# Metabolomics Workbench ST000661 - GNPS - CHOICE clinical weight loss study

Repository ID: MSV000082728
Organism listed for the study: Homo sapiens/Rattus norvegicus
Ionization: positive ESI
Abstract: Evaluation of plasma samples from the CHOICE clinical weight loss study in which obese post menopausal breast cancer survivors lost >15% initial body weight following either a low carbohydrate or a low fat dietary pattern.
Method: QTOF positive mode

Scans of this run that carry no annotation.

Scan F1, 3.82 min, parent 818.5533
strong (>30%): 818.545
medium (5-30%): 633.506 782.563 800.554
weak (<5%): 184.073 277.216 293.216 491.337 491.357 507.317 507.333 508.354 615.500 643.435 677.534 700.443 730.417 758.521 760.546 772.512 783.531 800.486 801.539

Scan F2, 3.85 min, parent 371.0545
strong (>30%): 116.969 195.036 266.998 355.071 371.054
medium (5-30%): 73.050 134.979 250.967 268.949 281.053 310.996 329.007 353.043
weak (<5%): 118.985 149.044 152.990 184.853 192.902 232.984 237.085 248.991 268.979 278.976 285.015 286.965 295.005

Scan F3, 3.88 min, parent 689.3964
strong (>30%): 195.035 689.405
medium (5-30%): 116.969 401.985 506.071 629.434 671.467 671.492 671.510
weak (<5%): 654.117

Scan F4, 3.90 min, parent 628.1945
strong (>30%): 223.064 355.071 371.102 445.120 628.194
medium (5-30%): 207.032 266.999 281.052 297.083 341.018 429.089 593.157 611.168
weak (<5%): 73.050 147.065 149.045 241.074 285.010 389.112

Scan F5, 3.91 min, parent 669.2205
strong (>30%): 59.064 669.220
medium (5-30%): 618.002
weak (<5%): 58.891 441.990 474.979 635.008 636.015

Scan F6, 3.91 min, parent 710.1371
strong (>30%): 135.064 537.020 599.043 615.068 710.144
medium (5-30%): 197.078 650.124 675.104 693.101
weak (<5%): 73.050 100.114 462.995 501.067 525.011 525.037 587.038

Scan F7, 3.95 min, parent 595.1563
strong (>30%): 281.052 355.069 357.069 595.150
medium (5-30%): 207.032 221.087 223.066 223.082 267.000 268.997 283.044 297.084 299.067 355.089 356.071 371.099 400.980 401.193 402.983 491.059 532.338 579.133
weak (<5%): 73.051 268.025 270.975 282.053 328.967 534.971

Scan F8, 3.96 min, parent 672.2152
strong (>30%): 441.988 618.003
medium (5-30%): 59.064 60.083 341.021 387.863 477.953 614.194 618.047 636.013 636.038
weak (<5%): 60.066 184.077 281.053 326.968 355.069 477.978

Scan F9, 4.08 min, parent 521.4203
strong (>30%): 401.337 443.352 461.361 461.379
medium (5-30%): 59.068 137.056 275.205 345.284 401.365 415.364 419.357 419.366 456.241 503.358 503.385
weak (<5%): 77.041 187.124

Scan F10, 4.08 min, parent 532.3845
strong (>30%): 199.195 313.268 383.313 514.383 515.351
medium (5-30%): 307.299

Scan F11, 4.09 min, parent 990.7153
strong (>30%): 990.714
medium (5-30%): 277.216 643.461 837.588 919.661 937.674
weak (<5%): 293.210 519.326 521.347 545.369 561.381 625.438 627.460 645.479 795.541 797.544 813.542 813.580 819.575 831.571 839.605 855.594 919.693 955.682 972.546 972.590 972.641 972.703

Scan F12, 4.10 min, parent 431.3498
strong (>30%): 195.036 237.083
medium (5-30%): 116.969 431.349
weak (<5%): 134.978 152.987 159.019 167.071 174.150 179.070 298.291

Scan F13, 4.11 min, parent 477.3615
strong (>30%): 477.358
medium (5-30%): 81.076 135.060 135.080 151.078 193.084 201.163 389.303 431.365 459.338 459.399
weak (<5%): 83.088 147.075 195.149 414.306

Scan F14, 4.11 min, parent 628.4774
strong (>30%): 355.070 371.101 445.116
medium (5-30%): 195.034 207.032 223.064 266.998 281.051 297.081 341.017 429.092 439.337 453.352 593.155 611.171 628.472
weak (<5%): 73.050 225.040 241.082 343.018 383.243 389.118 495.397 519.126 577.117

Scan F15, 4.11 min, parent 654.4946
strong (>30%): 383.246 581.246 637.305
medium (5-30%): 313.271 328.965 329.967 465.360 479.365 481.050 503.379 505.383 525.176 543.073 559.065 619.413 619.441 636.448 637.446
weak (<5%): 57.081 121.099 311.255 381.179 381.196 437.395

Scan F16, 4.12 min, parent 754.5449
strong (>30%): 605.477 754.544
medium (5-30%): 293.210 313.273 367.243 427.306 481.279 719.505 737.545
weak (<5%): 275.200 293.245 481.315 493.383 505.387 560.390 571.476 613.472 613.490 616.415 637.445 703.510 719.529 719.555 736.476 736.506 736.539 737.515 752.112

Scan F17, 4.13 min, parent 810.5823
strong (>30%): 810.580
medium (5-30%): 184.075 587.471 616.176 775.569
weak (<5%): 277.223 405.260 481.357 521.344 557.156 557.179 617.174 633.438 645.475 651.460 654.529 659.479 739.488 741.524 751.514 757.569 774.521 774.578 792.508 792.538 792.583 792.606 807.946

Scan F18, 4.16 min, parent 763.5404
strong (>30%): 479.334 481.286 622.501 631.494 703.513 745.495 745.518 745.548
medium (5-30%): 59.060 184.074 453.312 465.294 519.346 525.334 541.350 573.377 603.396 604.451 617.414 689.479 727.429 727.528 728.520 729.538 745.574
weak (<5%): 293.209 613.400

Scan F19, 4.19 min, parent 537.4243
strong (>30%): 537.432
medium (5-30%): 59.064 59.071 195.033 520.371
weak (<5%): 83.090 135.062 253.065 293.209 417.021

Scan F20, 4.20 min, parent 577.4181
strong (>30%): 577.420
medium (5-30%): 59.065 559.409 560.477
weak (<5%): 277.214 293.212 405.240 517.446

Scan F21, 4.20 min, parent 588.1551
strong (>30%): 135.062 326.965 403.035 415.031 465.049 477.054 481.081 493.080 553.124 588.160
medium (5-30%): 73.051 197.080 341.020 387.003 388.988 394.064 405.008 415.065 449.019 571.135
weak (<5%): 403.069 413.751 448.999 493.108 493.130

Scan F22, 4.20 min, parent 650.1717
strong (>30%): 135.063 326.967 388.981 477.053 539.066 555.103 650.173
medium (5-30%): 197.078 387.006 399.004 450.996 527.002 538.985 539.021 543.049 555.043 615.103 633.142
weak (<5%): 73.050 136.066 197.103 389.016 402.991 460.980 464.994 465.047 550.847

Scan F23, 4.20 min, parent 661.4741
strong (>30%): 237.089 461.744 468.385 601.238 601.330 644.467
medium (5-30%): 326.955 390.261 643.463

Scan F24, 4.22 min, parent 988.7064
strong (>30%): 988.702
medium (5-30%): 643.455 659.456 829.541 935.662 953.674
weak (<5%): 275.200 293.209 367.250 545.380 615.460 641.437 641.466 661.467 811.562 813.550 819.583 821.551 835.574 837.566 839.579 917.629 917.665 952.645 952.693 970.687 970.715 971.671

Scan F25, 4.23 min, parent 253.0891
strong (>30%): 59.065 116.969 195.036
medium (5-30%): 134.979 253.089
weak (<5%): 114.954 152.989

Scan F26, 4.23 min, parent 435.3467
strong (>30%): 417.339 435.344
medium (5-30%): 177.097 195.041 241.161 373.349 400.983 402.970 417.369
weak (<5%): 71.090 83.088 99.081 165.171 173.091 184.067 314.982

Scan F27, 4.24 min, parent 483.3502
strong (>30%): 483.350
medium (5-30%): 59.066 81.075 135.116 177.091 219.135 245.155 259.170 259.243 341.248 369.245 423.310 425.329 442.373
weak (<5%): 67.058 109.101 165.090 199.109 313.185

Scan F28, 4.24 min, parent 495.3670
strong (>30%): 477.384 495.360
medium (5-30%): 111.084 161.137 193.125 217.068 381.330 386.948 389.348 391.001 402.973 417.341 449.355 477.344
weak (<5%): 405.368

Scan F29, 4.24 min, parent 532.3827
strong (>30%): 95.087 111.088 129.050 181.115 223.200 307.308 338.357
medium (5-30%): 153.125

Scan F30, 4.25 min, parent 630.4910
strong (>30%): 351.255 355.070 357.062 371.103 373.103 447.120
medium (5-30%): 223.063 225.061 227.131 267.002 267.161 269.000 269.030 281.047 282.055 283.046 285.244 297.089 341.031 356.070 372.094 372.110 431.078 455.347 493.406 495.366 561.457 595.458

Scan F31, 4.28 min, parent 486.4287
strong (>30%): 486.426
weak (<5%): 93.074 141.088

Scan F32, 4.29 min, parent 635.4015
strong (>30%): 195.036 635.407
medium (5-30%): 116.970 547.366 575.284
weak (<5%): 195.057 200.024 358.112 519.376 575.301 617.475

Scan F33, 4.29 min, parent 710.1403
strong (>30%): 135.063 197.078 537.013 599.033 615.061 675.105 693.104 710.137
medium (5-30%): 446.973 462.998 525.015 587.035 598.996 603.058 661.049
weak (<5%): 463.030 508.978 520.993 616.002

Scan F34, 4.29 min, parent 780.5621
strong (>30%): 780.555
medium (5-30%): 184.073 293.212 453.323 481.279 631.492 745.524
weak (<5%): 263.234 277.224 339.291 357.071 367.244 435.306 451.310 465.284 483.297 491.383 589.481 591.496 597.491 613.483 639.490 655.479 722.507 727.503 729.521 763.515 763.544

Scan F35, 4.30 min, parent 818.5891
strong (>30%): 818.584
medium (5-30%): 184.073 800.576
weak (<5%): 293.208 629.475 630.493 633.507 659.551 730.448 759.456 774.525 782.534 782.584 783.546 800.466 800.522 801.552 815.996

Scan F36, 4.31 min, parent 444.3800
strong (>30%): 444.381
medium (5-30%): 137.060 426.381
weak (<5%): 81.073 83.089 166.094

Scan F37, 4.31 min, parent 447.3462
strong (>30%): 195.035 429.358
medium (5-30%): 116.966 137.103 159.074 169.051 169.089 195.065 221.120 233.122 253.087 253.106 289.283 341.034 343.022 363.298 387.332 391.319 429.383
weak (<5%): 59.065 85.104 341.016

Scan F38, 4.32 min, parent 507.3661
strong (>30%): 429.336 507.365
medium (5-30%): 116.964 179.068 195.038 419.363 447.341 489.349
weak (<5%): 307.193 489.049

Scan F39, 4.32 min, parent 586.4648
strong (>30%): 257.213 295.152 335.259 411.311 451.346 586.468
medium (5-30%): 71.088 149.130 151.116 155.122 173.131 195.034 196.042 243.207 257.229 259.197 261.214 351.257 392.378 411.349 435.301 435.347 517.431 526.410 535.429 535.453 545.314
weak (<5%): 453.312

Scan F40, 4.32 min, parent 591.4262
strong (>30%): 591.432
medium (5-30%): 503.335 573.406
weak (<5%): 136.062 149.070 195.041 279.164 335.222 418.032 421.278 427.027 473.332 480.052 480.083 503.363 531.285 550.240 573.427

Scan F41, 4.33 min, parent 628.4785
strong (>30%): 355.070 355.213 371.102 467.370 628.475
medium (5-30%): 149.045 207.032 223.063 241.069 267.003 281.052 297.083 324.983 341.018 429.093 439.341 439.357 445.118 453.363 485.352 593.155 611.171
weak (<5%): 73.047 223.080 341.039 389.112 503.101 521.114

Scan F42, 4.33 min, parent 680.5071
strong (>30%): 680.500
medium (5-30%): 383.243 491.374 505.396 662.493 663.475
weak (<5%): 67.057 140.112 195.036 196.101 196.134 313.270 383.309 407.237 465.388 486.360 495.431 504.377 536.438 620.345 627.449 644.438 645.471 662.445

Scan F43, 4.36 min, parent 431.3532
strong (>30%): 195.036 237.084 431.353
medium (5-30%): 116.969
weak (<5%): 134.981 152.991 167.074 343.024 413.363

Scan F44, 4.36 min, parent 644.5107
strong (>30%): 467.376 609.466
medium (5-30%): 155.106 229.140 313.277 353.225 371.234 371.243 437.357 455.369 455.385 467.400 575.473 578.872 593.477 609.498
weak (<5%): 155.126 450.384

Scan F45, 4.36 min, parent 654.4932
strong (>30%): 493.383 559.093 581.245 594.281 637.302
medium (5-30%): 136.063 177.081 198.084 355.216 363.216 381.222 383.236 383.251 392.983 429.090 465.360 479.375 481.045 525.176 543.066 593.280 594.249 619.446 619.487 637.469
weak (<5%): 116.970 328.978 465.383

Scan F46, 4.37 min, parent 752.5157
strong (>30%): 752.510
medium (5-30%): 439.315 563.384 670.260 716.523 717.528 732.905 734.478 734.541 735.504 735.546
weak (<5%): 419.282 453.250 683.514 699.523

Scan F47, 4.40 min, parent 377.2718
strong (>30%): 377.270
medium (5-30%): 256.967
weak (<5%): 116.969 232.979

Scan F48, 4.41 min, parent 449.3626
strong (>30%): 379.351 449.360
medium (5-30%): 116.967 125.136 137.064 389.349 407.345 421.363 431.365 431.384
weak (<5%): 59.063 113.060

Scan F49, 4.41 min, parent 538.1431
strong (>30%): 207.030 223.063 281.050 538.139
medium (5-30%): 225.042 265.019 297.083 299.062 503.101 521.115
weak (<5%): 147.069 326.965

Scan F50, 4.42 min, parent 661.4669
strong (>30%): 661.462
medium (5-30%): 195.037 573.363 643.453
weak (<5%): 143.069 153.067 349.185 467.396 468.395 545.385 573.392 643.386

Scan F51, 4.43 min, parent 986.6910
strong (>30%): 986.691
medium (5-30%): 293.211 659.450 951.654
weak (<5%): 275.200 367.248 537.339 641.440 643.451 657.471 758.552 811.533 812.573 829.538 868.584 933.637 933.660 950.674 968.600 968.645 968.678 968.703 968.740 969.668
